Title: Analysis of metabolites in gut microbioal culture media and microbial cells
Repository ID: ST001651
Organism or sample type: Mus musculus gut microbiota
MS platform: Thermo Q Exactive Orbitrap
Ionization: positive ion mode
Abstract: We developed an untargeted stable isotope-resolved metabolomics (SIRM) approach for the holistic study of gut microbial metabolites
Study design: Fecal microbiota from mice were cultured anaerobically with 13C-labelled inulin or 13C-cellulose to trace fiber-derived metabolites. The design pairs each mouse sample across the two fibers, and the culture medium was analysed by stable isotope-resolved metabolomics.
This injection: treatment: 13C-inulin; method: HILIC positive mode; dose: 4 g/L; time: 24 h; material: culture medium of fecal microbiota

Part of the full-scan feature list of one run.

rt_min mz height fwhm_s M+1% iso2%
6.56 259.1284 2.6e6 19 12 -
6.56 205.0966 2.0e6 16 - -
6.56 188.0704 2.0e6 13 16 9
6.56 362.1372 1.8e6 13 - -
6.56 260.1964 1.4e6 23 15 -
6.56 358.0003 1.3e6 10 - -
6.56 457.3056 1.3e6 13 - -
6.56 268.1496 1.1e6 11 - -
6.56 137.0267 1.0e6 26 - -
6.56 256.2015 1.0e6 11 - -
6.56 209.0554 9.8e5 10 - -
6.56 214.1290 9.7e5 21 - -
6.56 118.0819 9.6e5 9 - -
6.56 333.2220 6.9e5 11 - -
6.56 115.0609 6.6e5 10 - -
6.59 148.0967 6.1e6 14 7 -
6.59 73.0849 4.4e6 14 - -
6.59 244.1288 2.7e6 14 - -
6.59 196.1185 1.5e6 29 - -
6.59 212.1391 1.2e6 17 - -
6.59 480.2473 6.4e5 9 - -
6.59 138.0185 6.3e5 14 - -
6.61 166.1168 1.8e6 17 - -
6.61 388.1528 1.7e6 17 16 -
6.61 287.1054 1.0e6 14 - -
6.63 202.0820 4.2e6 11 - -
6.63 162.0759 2.1e6 29 - -
6.63 175.0170 1.9e6 23 - -
6.63 134.1086 1.4e6 6 - -
6.63 200.1027 1.2e6 14 - -
6.63 215.1024 1.2e6 21 - -
6.63 257.1601 1.1e6 14 - -
6.63 127.1230 1.0e6 7 - -
6.63 279.1189 9.7e5 16 - -
6.63 447.2733 7.8e5 7 - -
6.63 401.2487 7.3e5 6 - -
6.63 644.3019 7.2e5 10 - -
6.63 279.1333 6.5e5 20 - -
6.66 75.0915 6.8e6 17 - -
6.66 348.2047 5.3e6 11 26 -
